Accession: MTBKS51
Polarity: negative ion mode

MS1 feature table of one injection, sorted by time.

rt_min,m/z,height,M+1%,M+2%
6.44,206.975,7.1e0,-,-
6.44,205.834,7.1e0,-,-
6.45,127.872,2.3e1,-,-
6.45,168.836,2.0e1,-,-
6.45,173.871,1.4e1,-,-
6.46,123.901,7.6e0,-,-
6.47,168.840,1.2e1,-,-
6.47,610.104,9.1e0,-,-
6.48,170.834,3.4e1,-,-
6.50,162.840,1.6e1,-,-
6.51,206.976,1.4e1,-,-
6.51,195.812,1.2e1,-,-
6.51,183.017,1.1e1,-,-
6.52,519.316,1.2e1,-,-
6.52,172.874,9.7e0,-,-
6.52,178.853,8.0e0,-,-
6.53,172.830,2.3e1,-,-
6.53,161.864,1.6e1,-,-
6.53,178.976,5.9e0,-,-
6.54,102.948,2.2e1,-,-
6.55,168.837,1.9e1,-,-
6.55,162.980,1.1e1,-,-
6.55,225.112,7.1e0,-,-
6.55,135.895,7.1e0,-,-
6.56,125.873,3.5e1,-,-
6.56,170.833,2.5e1,-,-
6.56,501.304,6.1e0,-,-
6.56,545.343,6.1e0,-,-
6.56,112.983,5.5e0,-,-
6.57,103.920,1.3e1,-,-
6.57,133.016,6.1e0,-,-
6.58,145.934,1.4e1,-,-
6.59,183.013,1.1e1,-,-
6.59,174.826,9.1e0,-,-
6.59,444.135,8.1e0,-,-
6.59,604.332,5.1e0,-,-
6.60,115.922,2.1e1,-,-
6.60,162.836,1.9e1,-,-
6.61,170.836,2.6e1,-,-
6.61,199.808,5.5e0,-,-
6.62,128.880,5.7e0,-,-
6.63,102.945,2.5e1,-,-
6.63,168.836,1.8e1,-,-
6.66,127.871,3.4e1,-,-
6.66,173.869,8.1e0,-,-
6.66,161.865,1.5e1,-,-
6.66,141.870,7.1e0,-,-
6.66,143.871,6.1e0,-,-
6.67,127.868,1.7e1,-,-
6.67,100.933,1.3e1,-,-
6.67,174.827,1.2e1,-,-
6.67,206.977,1.1e1,-,-
6.68,444.136,5.3e1,-,-
6.69,170.833,3.5e1,-,-
6.70,190.926,7.5e0,-,-
6.71,162.841,1.8e1,-,-
6.71,103.922,1.6e1,-,-
6.71,159.873,1.0e1,-,-
6.71,134.982,1.0e1,-,-
6.71,138.873,8.1e0,-,-
6.71,134.863,7.1e0,-,-
6.71,126.885,6.1e0,-,-
6.71,561.329,6.1e0,-,-
6.73,178.977,7.5e0,-,-
6.74,145.928,1.0e1,-,-
6.74,114.941,9.7e0,-,-
6.74,156.902,4.1e0,-,-
6.75,115.920,2.7e1,-,-
6.75,163.841,6.5e0,-,-
6.77,168.834,2.2e1,-,-
6.77,506.130,1.3e1,-,-
6.78,445.134,1.9e1,-,-
6.78,134.886,7.1e0,-,-
6.78,138.865,6.1e0,-,-
6.79,446.126,1.7e1,-,-
6.79,135.899,5.1e0,-,-
6.82,137.007,3.9e1,-,-
6.82,117.930,1.4e1,-,-
6.82,190.876,4.1e0,-,-
6.83,174.821,1.1e1,-,-
6.84,137.010,3.9e1,-,-
6.85,114.934,9.1e0,-,-
6.86,168.842,2.2e1,-,-
6.86,141.868,7.1e0,-,-
6.87,197.810,2.0e1,-,-
6.87,183.017,1.6e1,-,-
6.87,136.883,1.2e1,-,-
6.87,172.829,2.7e1,-,-
6.87,123.896,6.4e0,-,-
6.87,507.362,5.1e0,-,-
6.87,839.423,4.1e0,-,-
6.88,122.896,5.1e0,-,-
6.90,145.930,1.3e1,-,-
6.90,134.891,1.3e1,-,-
6.91,117.928,1.5e1,-,-
6.92,180.860,1.2e1,-,-
6.92,178.976,7.4e0,-,-
6.93,135.904,8.1e0,-,-
6.93,543.321,5.1e0,-,-
6.93,195.808,1.7e1,-,-
6.93,159.868,1.1e1,-,-
6.93,137.898,5.1e0,-,-
6.94,170.836,2.7e1,-,-
6.94,103.919,1.4e1,-,-
6.94,134.985,9.4e0,-,-
6.94,136.874,7.1e0,-,-
6.94,252.823,6.1e0,-,-
6.94,491.067,5.1e0,-,-
6.94,118.929,4.3e0,-,-
6.94,143.877,4.1e0,-,-
6.96,168.833,2.1e1,-,-
6.99,125.876,3.0e1,-,-
6.99,134.883,1.6e1,-,-
6.99,159.877,1.4e1,-,-
6.99,174.884,1.2e1,-,-
7.00,678.137,4.1e0,-,-
7.01,207.841,6.1e0,-,-
7.01,206.832,4.1e0,-,-
7.03,170.832,3.1e1,-,-
7.03,172.833,2.7e1,-,-
7.04,174.830,1.6e1,-,-
7.04,101.938,8.1e0,-,-
7.04,153.874,6.7e0,-,-
7.04,219.845,5.6e0,-,-
7.05,145.929,8.1e0,-,-
7.05,132.873,5.1e0,-,-
7.06,125.873,3.4e1,-,-
7.06,117.929,1.5e1,-,-
7.07,229.018,6.1e0,-,-
7.08,183.012,1.1e1,-,-
7.08,164.838,9.4e0,-,-
7.09,177.849,5.1e0,-,-
7.09,352.840,4.1e0,-,-
7.09,134.873,1.2e1,-,-
7.09,128.929,5.1e0,-,-
7.10,125.877,3.1e1,-,-
7.10,127.870,2.6e1,-,-
7.12,162.838,2.9e1,-,-
7.12,128.929,5.1e0,-,-
7.13,170.833,3.7e1,-,-
7.13,160.839,2.4e1,-,-
7.15,160.845,2.7e1,-,-
7.15,252.815,5.1e0,-,-
7.15,197.806,2.4e1,-,-
7.15,195.814,2.3e1,-,-
7.16,102.946,2.1e1,-,-
7.16,190.930,5.5e0,-,-
7.17,146.943,1.2e1,-,-
7.17,118.989,7.1e0,-,-
7.18,100.931,1.1e1,-,-
7.19,180.855,8.1e0,-,-
7.20,172.828,2.8e1,-,-
7.20,183.009,1.0e1,-,-
7.21,135.901,7.0e0,-,-
7.23,118.896,4.1e0,-,-
7.24,197.811,2.8e1,-,-
7.24,127.869,2.3e1,-,-
7.25,124.893,5.1e0,-,-
7.26,151.882,7.1e0,-,-
7.28,160.841,3.5e1,-,-
7.28,162.842,2.9e1,-,-
7.28,178.863,7.8e0,-,-
7.28,134.986,7.5e0,-,-
7.28,138.869,6.4e0,-,-
7.29,174.880,1.0e1,-,-
7.29,118.990,8.1e0,-,-
7.30,178.969,5.1e0,-,-
7.31,172.833,3.0e1,-,-
7.31,199.802,2.1e1,-,-
7.31,147.894,4.1e0,-,-
7.31,195.810,2.8e1,-,-
7.31,102.949,2.4e1,-,-
7.31,117.929,1.6e1,-,-
7.31,145.927,1.3e1,-,-
7.31,352.842,7.1e0,-,-
7.32,180.867,8.1e0,-,-
7.33,162.840,2.7e1,-,-
7.34,103.920,1.5e1,-,-
7.34,206.978,7.0e0,-,-
7.34,178.868,5.9e0,-,-
7.35,160.843,2.9e1,-,-
7.35,159.872,1.2e1,-,-
7.35,162.980,8.1e0,-,-
7.35,149.897,4.1e0,-,-
7.36,242.178,1.7e1,-,-
7.37,183.013,9.1e0,-,-
7.37,195.815,2.3e1,-,-
7.38,172.836,3.0e1,-,-
7.38,103.917,1.2e1,-,-
7.38,118.995,7.1e0,-,-
7.38,147.891,4.1e0,-,-
7.39,229.028,4.1e0,-,-
7.40,102.956,1.7e1,-,-
7.40,307.857,5.1e0,-,-
7.40,124.901,5.1e0,-,-
7.40,162.898,4.1e0,-,-
7.41,197.807,3.3e1,-,-
7.41,168.839,1.8e1,-,-
7.41,100.934,1.3e1,-,-
7.41,180.853,7.1e0,-,-
7.41,177.846,5.1e0,-,-
7.41,326.764,4.1e0,-,-
7.41,112.984,4.1e0,-,-
7.42,173.870,1.3e1,-,-
7.42,205.836,7.1e0,-,-
7.42,129.872,6.3e0,-,-
7.42,123.898,5.1e0,-,-
7.42,163.862,1.4e1,-,-
7.42,180.858,1.0e1,-,-
7.43,168.831,1.7e1,-,-
7.43,164.841,1.0e1,-,-
7.45,115.921,2.2e1,-,-
7.45,458.162,1.9e1,-,-
7.45,206.976,1.3e1,-,-
7.47,458.147,2.4e1,-,-
7.47,262.855,8.1e0,-,-
7.48,199.806,1.9e1,-,-
7.49,117.925,1.8e1,-,-
7.49,112.983,5.1e0,-,-
7.49,324.765,4.1e0,-,-
7.50,197.810,3.2e1,-,-
7.50,145.930,8.1e0,-,-
7.51,162.838,3.8e1,-,-
7.51,160.841,3.7e1,-,-
7.51,174.831,1.5e1,-,-
7.51,134.989,1.0e1,-,-
7.52,103.920,1.5e1,-,-
7.53,137.009,4.4e1,-,-
7.53,102.950,2.5e1,-,-
7.53,115.919,2.2e1,-,-
7.53,117.931,1.5e1,-,-
7.53,141.869,1.3e1,-,-
7.53,159.877,9.1e0,-,-
7.53,207.833,8.8e0,-,-
7.53,105.933,4.1e0,-,-
7.53,164.831,9.1e0,-,-
7.53,135.904,7.1e0,-,-
7.56,174.883,9.1e0,-,-
7.57,102.946,2.8e1,-,-
7.57,329.245,7.1e0,-,-
7.59,172.831,3.0e1,-,-
7.59,178.831,4.1e0,-,-
7.60,118.926,9.1e0,-,-
7.60,129.866,6.1e0,-,-
7.60,134.869,5.5e0,-,-
7.61,123.897,8.1e0,-,-
7.61,134.984,6.1e0,-,-
7.62,125.874,3.8e1,-,-
7.62,127.869,1.8e1,-,-
7.62,173.873,1.0e1,-,-
7.62,163.853,9.0e0,-,-
7.62,178.980,7.8e0,-,-
7.62,160.910,5.2e0,-,-
7.62,182.859,4.5e0,-,-
7.62,130.889,4.1e0,-,-
7.64,178.863,8.1e0,-,-
7.65,122.898,1.3e1,-,-
7.66,170.834,3.5e1,-,-
7.66,117.930,2.0e1,-,-
7.67,164.835,1.2e1,-,-
7.67,216.855,5.1e0,-,-
7.68,195.811,2.5e1,-,-
7.68,163.865,1.0e1,-,-
7.68,123.907,6.1e0,-,-
7.68,112.989,4.1e0,-,-
7.70,168.838,2.5e1,-,-
7.70,128.923,6.1e0,-,-
7.71,118.995,5.2e0,-,-
7.71,542.727,5.1e0,-,-
7.71,114.944,4.1e0,-,-
7.72,100.926,1.3e1,-,-
7.73,160.843,3.3e1,-,-
7.73,197.810,3.3e1,-,-
7.73,172.834,2.5e1,-,-
7.74,161.866,1.5e1,-,-
7.74,218.871,7.1e0,-,-
7.75,326.752,4.1e0,-,-
7.77,216.850,6.1e0,-,-
7.77,125.924,5.1e0,-,-
7.77,269.801,4.1e0,-,-
7.77,235.927,4.1e0,-,-
7.78,125.871,3.6e1,-,-
7.79,150.913,5.1e0,-,-
7.80,205.830,5.1e0,-,-
7.81,127.871,2.7e1,-,-
7.81,100.933,1.0e1,-,-
7.81,161.910,4.1e0,-,-
7.82,170.833,3.0e1,-,-
7.83,159.865,1.5e1,-,-
7.83,173.863,8.1e0,-,-
7.83,178.974,7.1e0,-,-
7.84,164.840,9.5e0,-,-
7.85,102.946,2.7e1,-,-
7.85,160.840,2.1e1,-,-
7.85,146.937,1.4e1,-,-
7.86,117.926,2.0e1,-,-
7.86,127.870,2.6e1,-,-
7.87,162.981,9.1e0,-,-
7.87,136.870,7.2e0,-,-
7.89,134.989,9.1e0,-,-
7.89,184.865,7.1e0,-,-
7.90,143.872,7.0e0,-,-
7.90,677.106,5.1e0,-,-
7.93,174.828,1.5e1,-,-
7.93,205.841,6.1e0,-,-
7.93,141.865,6.1e0,-,-
7.93,145.925,5.1e0,-,-
7.95,178.979,6.1e0,-,-
7.95,177.845,5.1e0,-,-
7.95,533.719,4.1e0,-,-
7.96,134.892,1.5e1,-,-
7.97,103.919,1.7e1,-,-
7.99,162.840,3.8e1,-,-
8.00,207.831,1.1e1,-,-
8.00,101.938,8.5e0,-,-
8.01,137.008,4.1e1,-,-
8.01,168.838,2.9e1,-,-
8.01,102.947,2.4e1,-,-
8.01,312.741,4.1e0,-,-
8.01,209.840,4.1e0,-,-
8.02,159.873,1.7e1,-,-
8.02,153.871,8.1e0,-,-
8.02,129.873,6.1e0,-,-
8.02,125.874,4.2e1,-,-
8.02,100.931,1.8e1,-,-
8.03,122.897,8.1e0,-,-
8.03,153.871,8.1e0,-,-
8.03,469.762,4.1e0,-,-
8.04,128.877,5.1e0,-,-
8.05,199.809,1.8e1,-,-
8.05,173.869,1.2e1,-,-
8.05,118.991,8.7e0,-,-
8.05,123.908,7.1e0,-,-
8.06,145.932,1.1e1,-,-
8.06,162.984,1.1e1,-,-
8.07,124.899,7.0e0,-,-
8.07,172.876,6.1e0,-,-
8.08,195.810,2.5e1,-,-
8.09,173.865,1.0e1,-,-
8.10,160.843,3.4e1,-,-
8.11,562.090,1.4e1,-,-
8.12,136.876,1.3e1,-,-
8.13,168.839,2.4e1,-,-
8.13,117.930,1.8e1,-,-
8.13,163.869,1.1e1,-,-
8.13,182.854,8.1e0,-,-
8.13,172.833,2.2e1,-,-
8.13,199.804,1.6e1,-,-
8.13,114.932,8.1e0,-,-
8.13,118.914,4.8e0,-,-
8.14,147.889,8.1e0,-,-
8.14,564.100,4.1e0,-,-
8.15,122.891,6.1e0,-,-
8.15,155.875,4.1e0,-,-
8.16,127.871,2.9e1,17,-
8.17,197.894,6.1e0,-,-
8.17,205.836,5.1e0,-,-
8.18,195.817,2.4e1,-,-
8.18,123.904,7.1e0,-,-
8.20,112.986,4.1e0,-,-
8.21,195.858,5.7e0,-,-
8.21,128.882,4.5e0,-,-
8.22,183.012,1.3e1,-,-
8.22,157.863,7.5e0,-,-
8.22,129.869,5.1e0,-,-
8.23,151.877,8.1e0,-,-
8.23,123.899,6.1e0,-,-
8.23,207.933,5.1e0,-,-
8.24,160.844,3.4e1,-,-
8.24,168.840,2.4e1,-,-
8.24,161.867,1.6e1,-,-
8.24,100.930,1.6e1,-,-
8.24,197.809,3.1e1,-,-
8.24,563.115,8.1e0,-,-
8.26,205.844,1.0e1,-,-
8.26,137.899,4.1e0,-,-
8.27,134.893,9.5e0,-,-
8.27,312.728,4.1e0,-,-
8.28,170.832,4.4e1,-,-
8.28,135.902,7.8e0,-,-
8.29,199.805,1.5e1,-,-
8.30,160.841,3.9e1,-,-
8.30,115.919,2.9e1,-,-
8.30,122.897,7.1e0,-,-
8.30,126.888,5.7e0,-,-
8.30,162.838,3.1e1,-,-
8.30,339.199,5.1e0,-,-
8.31,117.926,1.5e1,-,-
8.33,168.836,2.3e1,-,-
8.33,174.876,1.1e1,-,-
8.34,145.931,1.2e1,-,-
8.34,142.874,5.1e0,-,-
8.35,218.867,1.0e1,-,-
8.35,176.838,6.1e0,-,-
8.35,150.902,5.1e0,-,-
8.35,128.926,5.1e0,-,-
8.36,125.874,3.3e1,-,-
8.36,118.994,9.9e0,-,-
8.38,118.937,8.1e0,-,-
8.38,101.940,6.8e0,-,-
